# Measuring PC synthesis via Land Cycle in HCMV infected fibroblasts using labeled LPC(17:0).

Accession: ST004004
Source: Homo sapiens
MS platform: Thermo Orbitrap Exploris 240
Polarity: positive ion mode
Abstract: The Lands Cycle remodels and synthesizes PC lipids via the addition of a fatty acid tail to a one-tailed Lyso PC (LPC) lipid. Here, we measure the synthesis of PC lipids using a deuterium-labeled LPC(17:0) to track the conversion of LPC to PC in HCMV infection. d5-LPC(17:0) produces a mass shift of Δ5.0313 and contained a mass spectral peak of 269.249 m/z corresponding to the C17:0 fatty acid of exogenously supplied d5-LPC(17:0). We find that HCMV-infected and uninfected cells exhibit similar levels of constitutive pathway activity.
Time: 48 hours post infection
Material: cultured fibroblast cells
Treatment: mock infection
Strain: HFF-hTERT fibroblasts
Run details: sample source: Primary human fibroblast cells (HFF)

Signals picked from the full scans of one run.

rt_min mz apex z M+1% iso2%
9.02 690.6028 4.5e4 - - -
9.03 829.7149 4.6e5 1 53 18
9.03 751.7645 1.8e5 - - -
9.03 808.6183 1.2e5 1 36 -
9.03 848.6961 8.5e4 - - -
9.03 810.6816 5.0e4 - - -
9.03 838.5571 4.8e4 - - -
9.03 830.6004 4.7e4 - - -
9.05 658.6107 5.8e5 1 44 -
9.05 672.6260 3.9e5 1 43 -
9.05 737.7489 2.6e5 1 44 -
9.05 862.7096 1.8e5 1 43 -
9.05 792.6706 1.7e5 - - -
9.05 723.7333 5.5e4 - - -
9.06 786.6361 2.5e5 1 52 -
9.06 708.6286 1.4e5 1 49 -
9.06 840.7273 1.1e5 1 63 -
9.06 607.5660 9.8e4 - - -
9.06 763.7452 9.0e4 - - -
9.06 1517.4217 9.0e4 1 106 109
9.06 767.7268 8.3e4 2 102 -
9.06 623.5761 7.9e4 - - -
9.06 851.6966 7.6e4 1 61 -
9.06 882.6935 6.5e4 - - -
9.06 691.6029 4.6e4 - - -
9.07 802.6679 1.7e5 1 54 21
9.07 818.6629 4.9e4 - - -
9.09 844.6782 5.9e5 1 53 17
9.09 551.3561 4.7e4 - - -
9.09 451.3611 4.7e4 - - -
9.10 644.6338 4.9e5 1 44 11
9.10 662.6444 4.1e5 1 53 -
9.10 763.7643 1.2e5 - - -
9.10 312.3260 6.3e4 - - -
9.10 574.3163 5.4e4 - - -
9.10 631.5660 4.8e4 - - -
9.10 497.3817 4.6e4 - - -
9.11 812.6522 2.6e5 1 54 -
9.11 666.6030 1.2e5 - - -
9.11 834.6341 1.1e5 1 57 -
9.11 876.6828 1.0e5 1 52 -
9.11 671.5584 7.4e4 1 69 -
9.11 856.6158 5.9e4 - - -
9.11 580.5665 5.4e4 - - -
9.11 750.6964 5.0e4 - - -
9.11 381.2975 4.8e4 - - -
9.13 1310.3787 1.1e5 1 59 -
9.13 1309.3804 8.4e4 - - -
9.14 593.5503 3.6e5 1 43 -
9.14 633.5427 2.4e5 1 40 -
9.14 628.5873 1.2e5 - - -
9.16 684.6279 6.0e5 1 48 11
9.16 649.5916 5.2e5 1 44 -
9.16 782.5678 5.2e5 1 44 -
9.16 784.5850 3.9e5 - - -
9.16 746.5694 3.9e5 1 48 -
9.16 808.5840 3.8e5 1 55 -
9.16 712.6809 1.7e5 1 42 -
9.16 689.5840 1.4e5 - - -
9.16 720.5535 1.4e5 - - -
9.16 806.5683 1.2e5 - - -
9.16 812.6709 1.0e5 - - -
9.16 768.5893 9.7e4 - - -
9.16 768.7237 8.7e4 1 58 -
9.16 719.5776 8.7e4 - - -
9.16 736.5758 8.1e4 - - -
9.16 748.5855 7.4e4 - - -
9.16 756.5520 6.8e4 - - -
9.16 730.5377 6.5e4 - - -
9.16 667.6055 5.6e4 - - -
9.16 788.5433 5.1e4 - - -
9.17 631.6130 7.2e4 - - -
9.17 504.3128 4.5e4 - - -
9.18 906.2580 6.0e5 1 83 66
9.18 902.6989 5.2e4 1 57 -
9.21 638.6447 1.0e5 1 52 -
9.22 830.6626 6.1e5 1 55 14
9.22 852.6442 2.9e5 1 52 -
9.22 874.6261 1.4e5 1 41 -
9.25 1056.8200 5.4e4 - - -
9.25 838.6673 4.7e4 - - -
9.27 856.6778 1.7e5 1 59 -
9.27 694.6504 1.0e5 1 56 -
9.27 749.7484 8.4e4 1 74 -
9.27 846.6207 6.0e4 - - -
9.27 878.6600 5.7e4 - - -
9.27 402.2082 5.1e4 - - -
9.28 737.7489 6.2e5 1 59 15
9.28 614.6231 4.4e5 1 39 -
9.28 688.6000 3.3e5 1 46 -
9.28 776.7642 2.3e5 - - -
9.28 694.6814 2.3e5 - - -
9.28 852.6831 2.2e5 - - -
9.28 1322.2646 1.9e5 1 127 -
9.28 675.6456 1.7e5 - - -
9.28 709.7174 1.7e5 1 52 -
9.28 763.7447 1.6e5 1 52 -
9.28 740.6133 1.6e5 - - -
9.28 795.7710 1.2e5 - - -
9.28 697.6266 1.2e5 - - -
9.28 716.6326 1.2e5 - - -
9.28 1062.9025 1.0e5 - - -
9.28 735.7138 1.0e5 - - -
9.28 690.6555 1.0e5 - - -
9.28 723.7332 9.6e4 - - -
9.28 791.7761 9.0e4 - - -
9.28 1048.8144 9.0e4 - - -
9.28 282.2791 5.5e4 - - -
9.28 593.5979 5.3e4 - - -
9.29 679.4301 2.2e5 1 50 -
9.29 780.5506 1.6e5 1 76 -
9.29 879.7018 1.2e5 - - -
9.29 768.6706 7.4e4 - - -
9.29 944.7093 6.8e4 1 56 -
9.29 470.3686 5.0e4 - - -
9.29 546.3597 4.8e4 - - -
9.31 920.7092 2.0e5 - - -
9.31 804.7357 1.2e5 2 127 -
9.31 806.2355 9.7e4 - - -
9.31 1592.4391 8.1e4 1 86 -
9.32 698.6417 6.3e5 1 48 -
9.32 777.7799 2.7e5 1 64 -
9.32 454.3971 2.6e5 - - -
9.32 897.7126 1.9e5 - - -
9.32 803.7762 9.7e4 - - -
9.32 692.6180 8.7e4 - - -
9.32 702.6556 6.6e4 - - -
9.32 484.2751 6.1e4 - - -
9.32 431.2428 5.0e4 - - -
9.33 691.5267 3.4e5 1 43 -
9.33 697.6080 2.0e5 - - -
9.33 743.5403 1.3e5 - - -
9.33 371.1012 6.2e4 - - -
9.33 865.7120 5.9e4 - - -
9.33 435.3217 5.3e4 - - -
9.35 843.7302 3.8e5 1 53 20
9.35 752.6754 2.4e5 - - -
9.35 653.5710 1.3e5 - - -
9.35 794.6859 7.1e4 - - -
9.35 700.2518 4.8e4 - - -
9.36 1300.1231 4.1e5 1 79 -
9.36 878.6985 2.1e5 - - -
9.36 921.7123 1.5e5 - - -
9.36 853.6863 1.3e5 - - -
9.36 828.6832 1.3e5 1 56 -
9.36 884.7092 8.5e4 - - -
9.36 690.5683 8.2e4 - - -
9.36 620.5609 7.6e4 - - -
9.36 812.6963 5.7e4 - - -
9.36 313.2737 5.4e4 - - -
9.36 335.2790 5.3e4 - - -
9.36 532.2750 4.9e4 - - -
9.36 488.3371 4.8e4 - - -
9.36 904.7584 4.7e4 - - -
9.37 698.6647 5.9e5 1 41 -
9.37 669.6136 5.8e5 - - -
9.37 770.7026 5.7e5 1 54 -
9.37 625.5762 5.2e5 1 36 -
9.37 724.6808 4.7e5 1 53 -
9.37 686.6091 4.2e5 1 44 -
9.37 783.5324 3.3e5 1 55 -
9.37 732.5354 3.0e5 1 47 -
9.37 705.5164 2.7e5 1 57 -
9.37 1037.8343 2.6e5 1 68 -
9.37 691.5640 2.6e5 1 52 -
9.37 656.6181 2.4e5 1 37 -
9.37 709.5279 2.0e5 1 36 -
9.37 728.6555 1.9e5 - - -
9.37 713.5467 1.6e5 - - -
9.37 700.6247 1.4e5 - - -
9.37 1023.7459 8.9e4 1 73 -
9.37 1216.0275 8.4e4 - - -
9.37 773.5039 7.7e4 - - -
9.37 462.2658 7.4e4 - - -
9.37 563.4134 7.0e4 - - -
9.37 859.6971 6.6e4 - - -
9.37 573.4401 6.4e4 - - -
9.37 613.1808 5.0e4 - - -
9.37 429.0887 4.8e4 - - -
9.39 784.7182 2.9e5 1 47 -
9.39 896.7095 2.9e5 - - -
9.39 769.7063 1.6e5 - - -
9.39 783.7234 1.1e5 - - -
9.39 851.5191 9.1e4 - - -
9.39 1005.7355 9.1e4 - - -
9.39 646.4732 7.0e4 - - -
9.39 405.2101 6.0e4 - - -
9.39 543.4297 5.8e4 - - -
9.39 846.6714 5.5e4 - - -
9.39 834.5987 5.0e4 - - -
9.40 660.6139 1.2e5 - - -
9.40 928.7586 1.1e5 - - -
9.40 822.6720 1.0e5 1 51 -
9.40 452.3218 4.7e4 - - -
9.42 634.6494 5.6e5 1 47 -
9.42 846.2912 4.4e5 1 66 46
9.42 836.5418 4.6e4 - - -
9.43 674.6415 2.3e5 1 43 -
9.43 753.7801 1.0e5 - - -
9.43 735.7695 9.1e4 - - -
9.43 656.6307 8.2e4 - - -
9.43 885.7125 4.9e4 - - -
9.46 736.6598 5.9e4 - - -
9.46 367.3359 4.5e4 - - -
9.48 696.6133 1.4e5 1 36 -
9.48 814.6679 1.4e5 1 49 -
9.48 678.6755 1.0e5 - - -
9.48 780.7069 8.5e4 1 68 -
9.48 660.6653 8.3e4 - - -
9.48 836.6493 5.4e4 1 70 -
9.48 766.5803 4.9e4 - - -
9.50 646.6495 2.7e5 1 41 -
9.50 664.6602 2.3e5 1 43 -
9.50 385.3466 9.8e4 - - -
9.50 684.6284 7.6e4 - - -
9.50 689.5840 7.4e4 1 60 -
9.50 765.7801 5.9e4 - - -
9.50 701.5689 4.7e4 - - -
9.51 980.2771 5.8e5 1 78 69
9.51 686.6424 1.4e5 1 55 -
9.54 846.6943 7.1e4 - - -
9.54 651.6074 6.6e4 - - -
9.55 840.6831 9.5e4 1 41 -
9.55 841.2445 6.4e4 2 158 -
9.55 725.6395 6.3e4 - - -
9.57 703.5845 6.6e5 1 47 12
9.57 768.7070 3.3e5 1 53 -
9.57 741.6793 1.4e5 1 24 -
9.57 719.5583 1.1e5 1 44 -
9.57 854.6991 1.1e5 - - -
9.57 510.4597 8.6e4 - - -
9.58 537.4877 1.4e5 1 37 -
9.61 740.7122 7.3e4 - - -
9.62 904.7587 4.7e4 - - -
9.62 847.6970 4.6e4 - - -
9.63 872.7093 4.6e5 - - -
9.63 699.5956 7.3e4 - - -
9.63 855.7022 6.1e4 - - -
9.65 858.6934 5.5e4 - - -
9.66 665.5692 6.6e4 - - -
9.66 804.6837 5.9e4 - - -
9.66 914.7794 4.9e4 1 64 -
9.66 666.6758 4.7e4 - - -
9.68 899.7280 2.2e5 1 38 -
9.68 830.6994 1.1e5 1 58 27
9.68 1459.4158 4.5e4 - - -
9.69 873.7126 2.7e5 1 33 -
9.69 880.7146 9.6e4 1 70 -
9.72 922.7252 1.1e5 - - -
9.72 930.7746 5.5e4 - - -
9.73 660.6652 4.3e5 1 39 10
9.73 678.6755 3.5e5 1 45 -
9.73 700.6573 1.8e5 1 56 -
9.73 779.7955 8.6e4 1 64 -
9.76 898.7247 4.0e5 - - -
9.76 920.3101 1.9e5 1 78 73
9.76 856.7159 8.1e4 - - -
9.76 636.6652 5.0e4 - - -
9.77 878.2539 9.7e4 2 102 -
9.77 931.7775 5.0e4 - - -
9.80 923.7280 7.3e4 - - -
9.81 509.4563 4.6e5 1 33 -
9.81 780.7069 1.1e5 1 57 -
9.81 681.6020 6.1e4 - - -
9.83 1054.2957 6.6e5 1 94 85
9.83 740.6758 5.6e5 1 44 16
9.83 537.4877 2.8e5 1 34 -
9.83 719.5582 1.9e5 1 40 -
9.83 725.6388 1.4e5 - - -
9.83 771.5712 9.1e4 - - -
9.83 857.7180 5.4e4 - - -
9.84 635.5970 4.2e5 1 40 -
9.84 675.5892 3.0e5 1 44 -
9.84 754.7276 2.0e5 1 56 -
9.84 670.6341 1.9e5 1 53 -
9.85 724.7172 5.4e4 - - -
9.88 680.6911 5.9e4 - - -
9.91 685.4143 5.3e4 1 55 -
9.91 669.4404 4.9e4 - - -
9.91 703.5736 4.8e4 - - -
9.91 764.6907 4.8e4 - - -
9.92 916.7951 5.2e4 - - -
9.95 724.6446 9.7e4 1 42 -
9.98 924.7406 5.3e4 - - -
9.98 918.2621 5.1e4 - - -
9.99 915.2629 6.0e4 2 141 -
10.05 679.6020 5.7e4 - - -
10.05 661.6171 5.6e4 - - -
10.06 687.6759 5.3e4 - - -
10.07 766.7063 6.0e4 - - -
10.09 994.3289 1.1e5 1 75 58
10.09 537.4877 9.6e4 - - -
10.10 731.6155 3.2e5 1 55 14
10.10 728.6669 1.9e5 - - -
10.10 796.7381 1.6e5 1 61 -
10.10 747.5893 6.1e4 - - -
10.10 1443.0059 5.6e4 1 91 -
10.10 687.5681 4.8e4 - - -
10.11 383.3309 9.8e4 - - -
10.11 912.7638 6.4e4 - - -
10.13 1128.3149 5.7e5 1 103 92
10.14 736.6446 5.4e4 - - -
10.18 630.6181 8.1e4 1 51 -
10.20 952.2730 6.1e4 2 167 -
10.21 900.7407 2.0e5 1 53 -
10.21 1423.9618 8.3e4 1 93 45
10.21 1469.0219 5.4e4 - - -
10.24 762.6599 5.7e4 - - -
10.25 1419.0060 1.3e5 1 100 36
10.25 926.7562 5.1e4 1 76 -
10.28 747.5893 9.2e4 1 49 -
10.28 698.6648 7.8e4 1 61 -
10.28 753.6702 6.7e4 1 39 -
10.28 808.7382 6.3e4 - - -
10.29 796.7381 3.1e5 1 62 13
10.29 768.7067 2.4e5 1 58 -
10.29 537.4877 1.4e5 1 42 -
10.29 663.6281 1.0e5 1 44 -
10.29 703.6206 8.9e4 1 41 -
10.29 782.7586 6.1e4 1 79 -
10.29 565.5187 4.7e4 - - -
10.32 1445.0216 1.6e5 1 81 -
10.32 1449.9772 9.5e4 1 105 -
10.32 1427.9961 4.5e4 1 80 60
10.40 849.2521 6.1e4 - - -
10.41 989.7825 1.2e5 2 100 -
10.41 1069.3496 5.4e4 1 81 -
10.43 1202.3336 5.9e5 1 106 105
10.44 822.7536 4.6e4 - - -
10.46 1471.0370 1.3e5 1 81 -
10.46 1475.9924 8.2e4 1 84 -
10.46 738.6604 6.0e4 - - -
10.46 882.7317 4.8e4 1 47 -
10.47 655.5658 1.4e5 1 41 -
10.48 812.6544 1.7e5 1 65 -
10.48 896.7480 1.3e5 1 71 24
10.48 795.6280 7.7e4 1 74 -
10.50 817.6097 6.4e4 - - -
10.51 888.7638 4.6e4 1 77 -
10.55 681.5811 1.4e5 1 52 -
10.55 1451.9926 1.1e5 - - -
10.55 764.6756 6.1e4 1 66 -
10.55 848.7692 4.9e4 - - -
10.57 914.7794 6.2e4 - - -
10.57 1497.0526 4.9e4 - - -
10.58 1447.0371 1.9e5 1 79 44
10.58 1473.9746 6.6e4 1 83 -
10.58 1430.0098 5.7e4 - - -
10.59 1452.9964 1.1e5 1 45 -
10.61 759.6467 1.9e5 - - -
10.61 660.5690 1.9e5 1 43 32
10.61 744.6628 1.2e5 - - -
10.61 665.5244 9.9e4 - - -
10.61 1026.7917 8.9e4 2 135 -
10.62 839.7880 2.1e5 - - -
10.62 1431.0135 4.8e4 - - -
10.62 890.7795 4.5e4 - - -
10.63 885.7620 5.4e4 2 102 -
10.63 1498.0559 5.0e4 - - -
10.65 1478.0080 8.2e4 1 91 -
10.66 1473.0528 1.4e5 - - -
10.68 563.4137 4.9e4 - - -
10.70 1474.0565 1.3e5 - - -
10.72 1276.3535 6.2e5 1 119 -
10.74 838.7846 6.4e5 1 57 19
10.74 759.6465 3.4e5 1 42 -
10.74 836.7690 4.7e4 - - -
10.76 796.7380 1.2e5 1 41 -
10.77 824.7693 1.6e5 1 58 -
10.80 740.6759 1.8e5 1 47 -
10.80 1064.3011 1.7e5 2 69 -
10.81 1499.0670 6.5e4 1 69 -
10.89 892.7375 2.9e5 1 71 16
10.89 976.8316 1.8e5 1 72 23
10.89 766.6911 1.4e5 1 54 -
10.89 850.7848 1.1e5 - - -
10.89 897.6930 6.4e4 1 65 -
10.89 916.7952 5.3e4 - - -
10.94 1475.0673 8.9e4 1 95 47
10.94 851.7880 6.7e4 - - -
10.95 1480.0234 7.0e4 1 75 -
10.99 1100.8110 9.1e4 2 109 -
11.00 1350.3725 4.2e5 1 134 -
11.00 792.7067 1.4e5 1 41 -
11.00 371.3155 4.9e4 - - -
11.02 876.8004 1.1e5 1 53 -
11.06 960.7805 8.5e4 - - -
11.06 959.7812 6.1e4 - - -
11.10 918.8103 5.9e4 1 72 -
11.11 780.7068 9.1e4 1 56 -
11.13 864.8004 8.0e4 - - -
11.15 1137.8202 8.2e4 2 97 -
11.18 899.7085 5.7e5 1 60 19
11.18 964.8317 2.8e5 1 64 -
11.18 921.7640 9.3e4 - - -
11.18 950.8159 5.7e4 1 79 -
11.20 782.7224 5.4e5 1 55 14
11.20 787.6782 1.5e5 1 45 -
11.20 915.6825 1.3e5 1 71 -
11.20 936.8007 1.3e5 - - -
